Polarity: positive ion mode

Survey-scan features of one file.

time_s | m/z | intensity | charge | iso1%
152 | 389.431 | 5.9e3 | - | -
152 | 398.424 | 5.7e3 | - | -
152 | 437.755 | 3.0e4 | 1 | 14
152 | 409.858 | 2.2e4 | 3 | 41
152 | 360.190 | 1.8e4 | 2 | 42
152 | 613.779 | 1.8e4 | 2 | 52
152 | 456.727 | 1.5e4 | - | -
152 | 304.822 | 1.3e4 | - | -
152 | 397.080 | 1.2e4 | 3 | 43
152 | 874.495 | 1.1e4 | - | -
152 | 307.646 | 9.8e3 | - | -
152 | 463.756 | 7.5e3 | - | -
152 | 470.730 | 6.4e3 | - | -
153 | 521.268 | 2.3e4 | - | -
153 | 560.262 | 1.9e4 | 3 | 86
153 | 263.138 | 1.1e4 | - | -
153 | 448.740 | 7.1e3 | 2 | 56
153 | 551.281 | 6.1e3 | 2 | 57
153 | 820.904 | 1.9e4 | 2 | 84
153 | 471.219 | 1.4e4 | 2 | 44
153 | 307.397 | 1.2e4 | 2 | 38
153 | 460.925 | 1.2e4 | - | -
153 | 839.876 | 8.8e3 | 2 | 82
153 | 588.529 | 6.0e3 | - | -
153 | 588.776 | 5.9e3 | - | -
153 | 831.891 | 5.8e3 | - | -
153 | 333.805 | 6.7e3 | - | -
153 | 272.933 | 6.5e3 | - | -
153 | 555.593 | 5.7e3 | 3 | 67
154 | 344.227 | 2.7e4 | 1 | 16
154 | 365.156 | 8.1e3 | - | -
154 | 500.193 | 6.3e3 | - | -
154 | 519.250 | 3.7e4 | 2 | 49
154 | 424.904 | 1.2e4 | - | -
154 | 359.150 | 1.1e4 | 3 | 53
154 | 427.700 | 7.0e3 | - | -
154 | 415.564 | 5.7e3 | - | -
154 | 463.911 | 3.8e4 | 3 | 83
154 | 566.735 | 2.0e4 | - | -
154 | 372.219 | 1.6e4 | 2 | 41
154 | 695.359 | 1.2e4 | 2 | 72
154 | 390.807 | 1.1e4 | - | -
154 | 381.672 | 9.7e3 | 2 | 39
154 | 465.242 | 8.8e3 | - | -
154 | 558.748 | 8.7e3 | - | -
154 | 476.556 | 6.9e3 | - | -
154 | 425.232 | 6.7e3 | - | -
155 | 388.606 | 1.9e4 | - | -
155 | 340.820 | 1.8e4 | 3 | 55
155 | 474.494 | 1.1e4 | - | -
155 | 160.042 | 6.0e3 | - | -
155 | 526.046 | 1.8e4 | - | -
155 | 526.295 | 1.8e4 | - | -
155 | 474.251 | 1.0e4 | - | -
155 | 403.197 | 1.0e4 | - | -
155 | 510.724 | 9.7e3 | - | -
155 | 381.228 | 8.0e3 | - | -
155 | 381.477 | 6.8e3 | - | -
155 | 632.321 | 6.7e3 | - | -
155 | 507.966 | 5.6e3 | 3 | 99
155 | 471.931 | 9.4e3 | 3 | 72
155 | 474.243 | 9.1e3 | 2 | 67
155 | 459.997 | 8.9e3 | - | -
155 | 432.259 | 7.2e3 | 2 | 54
155 | 443.260 | 6.8e3 | - | -
155 | 358.202 | 6.3e3 | - | -
156 | 401.838 | 3.2e4 | 3 | 67
156 | 602.250 | 1.4e4 | 2 | 60
156 | 460.243 | 9.8e3 | - | -
156 | 414.487 | 7.6e3 | - | -
156 | 460.491 | 6.8e3 | - | -
156 | 612.986 | 6.2e3 | 3 | 101
156 | 461.270 | 2.0e4 | 2 | 52
156 | 770.732 | 1.6e4 | - | -
156 | 554.284 | 7.3e3 | - | -
156 | 555.266 | 7.3e3 | - | -
156 | 924.683 | 5.7e3 | - | -
156 | 994.105 | 4.3e4 | - | -
156 | 621.068 | 4.0e4 | - | -
156 | 715.646 | 3.6e4 | - | -
156 | 660.917 | 2.3e4 | - | -
156 | 694.931 | 2.3e4 | - | -
156 | 834.083 | 2.1e4 | 1 | 79
156 | 621.953 | 2.1e4 | - | -
156 | 660.769 | 2.0e4 | - | -
156 | 770.741 | 1.8e4 | - | -
156 | 660.632 | 1.7e4 | - | -
156 | 840.738 | 1.6e4 | - | -
156 | 831.753 | 1.6e4 | 3 | 92
156 | 840.573 | 1.5e4 | 3 | 100
156 | 679.074 | 1.5e4 | - | -
156 | 661.064 | 1.4e4 | - | -
156 | 770.573 | 1.3e4 | 3 | 81
156 | 619.192 | 1.3e4 | - | -
156 | 679.357 | 1.2e4 | - | -
156 | 618.947 | 1.2e4 | - | -
156 | 715.075 | 1.2e4 | 1 | 67
156 | 715.931 | 1.2e4 | - | -
156 | 792.080 | 1.1e4 | 3 | 72
156 | 678.922 | 1.1e4 | - | -
156 | 552.399 | 1.1e4 | - | -
156 | 771.064 | 1.1e4 | - | -
156 | 998.108 | 1.0e4 | - | -
156 | 578.307 | 9.9e3 | - | -
156 | 998.301 | 9.2e3 | - | -
156 | 552.513 | 8.9e3 | - | -
156 | 578.431 | 8.7e3 | - | -
156 | 713.215 | 8.6e3 | - | -
156 | 661.347 | 8.6e3 | - | -
156 | 713.370 | 8.3e3 | - | -
156 | 661.207 | 8.2e3 | - | -
156 | 791.915 | 8.2e3 | 3 | 121
156 | 997.692 | 7.9e3 | - | -
156 | 707.374 | 7.3e3 | - | -
156 | 670.928 | 7.3e3 | - | -
156 | 810.418 | 7.1e3 | - | -
156 | 660.486 | 7.1e3 | - | -
156 | 720.789 | 7.0e3 | - | -
156 | 671.063 | 6.5e3 | - | -
156 | 552.285 | 6.2e3 | - | -
156 | 713.657 | 6.1e3 | - | -
156 | 844.410 | 6.1e3 | 3 | 85
156 | 720.922 | 6.1e3 | - | -
156 | 578.555 | 6.0e3 | - | -
156 | 694.641 | 5.8e3 | - | -
156 | 713.502 | 5.8e3 | - | -
156 | 436.221 | 5.7e3 | - | -
156 | 924.879 | 5.6e3 | - | -
156 | 621.823 | 3.9e4 | - | -
156 | 715.219 | 3.6e4 | 1 | 13
156 | 715.787 | 2.3e4 | - | -
156 | 660.780 | 2.2e4 | - | -
156 | 695.076 | 2.1e4 | - | -
156 | 694.790 | 1.8e4 | - | -
156 | 679.210 | 1.5e4 | - | -
156 | 749.398 | 1.5e4 | - | -
156 | 695.214 | 1.4e4 | - | -
156 | 642.623 | 1.3e4 | - | -
156 | 642.486 | 1.3e4 | - | -
156 | 831.582 | 1.2e4 | 3 | 127
156 | 749.229 | 1.1e4 | 3 | 93
156 | 841.071 | 1.0e4 | - | -
156 | 838.237 | 9.5e3 | - | -
156 | 810.585 | 8.9e3 | 2 | 60
156 | 562.299 | 8.0e3 | - | -
156 | 626.321 | 7.9e3 | - | -
156 | 622.080 | 7.7e3 | - | -
156 | 837.240 | 7.2e3 | - | -
156 | 838.074 | 6.4e3 | 3 | 109
156 | 771.236 | 6.2e3 | - | -
156 | 837.404 | 6.1e3 | - | -
156 | 712.931 | 6.1e3 | - | -
156 | 841.403 | 6.0e3 | - | -
156 | 707.503 | 5.7e3 | - | -
156 | 844.575 | 5.6e3 | - | -
156 | 562.175 | 5.6e3 | - | -
157 | 573.757 | 3.5e4 | - | -
157 | 395.488 | 2.2e4 | - | -
157 | 516.289 | 1.8e4 | 2 | 53
157 | 774.395 | 1.6e4 | 1 | 33
157 | 406.676 | 1.4e4 | - | -
157 | 395.828 | 1.3e4 | - | -
157 | 619.081 | 1.2e4 | - | -
157 | 399.527 | 1.1e4 | - | -
157 | 448.523 | 1.1e4 | 3 | 50
157 | 592.734 | 7.4e3 | - | -
157 | 399.855 | 6.8e3 | - | -
157 | 605.330 | 4.4e4 | 2 | 63
157 | 403.891 | 3.2e4 | 3 | 60
157 | 745.416 | 3.0e4 | 1 | 29
157 | 416.540 | 1.6e4 | 3 | 62
157 | 608.304 | 1.5e4 | - | -
157 | 398.224 | 1.2e4 | - | -
157 | 387.703 | 9.3e3 | - | -
157 | 606.329 | 9.3e3 | - | -
157 | 373.220 | 8.5e3 | - | -
157 | 609.275 | 3.6e4 | 2 | 62
157 | 574.495 | 2.2e4 | - | -
157 | 419.169 | 1.4e4 | 3 | 57
157 | 442.594 | 1.3e4 | 3 | 79
157 | 392.190 | 1.2e4 | 2 | 46
157 | 574.896 | 1.0e4 | - | -
157 | 523.072 | 8.1e3 | - | -
157 | 717.865 | 7.5e3 | - | -
157 | 538.292 | 6.4e3 | 2 | 72
157 | 272.933 | 6.1e3 | - | -
157 | 336.247 | 6.0e3 | - | -
157 | 616.316 | 5.9e3 | 2 | 67
157 | 624.315 | 5.7e3 | - | -
158 | 383.897 | 3.7e4 | 3 | 65
158 | 575.340 | 3.0e4 | 2 | 51
158 | 574.701 | 1.8e4 | - | -
158 | 637.787 | 1.3e4 | - | -
158 | 456.852 | 1.3e4 | - | -
158 | 677.796 | 1.2e4 | 2 | 63
158 | 457.045 | 1.1e4 | - | -
158 | 586.329 | 9.8e3 | 1 | 37
158 | 638.280 | 9.3e3 | - | -
158 | 570.804 | 9.2e3 | - | -
158 | 608.814 | 8.0e3 | - | -
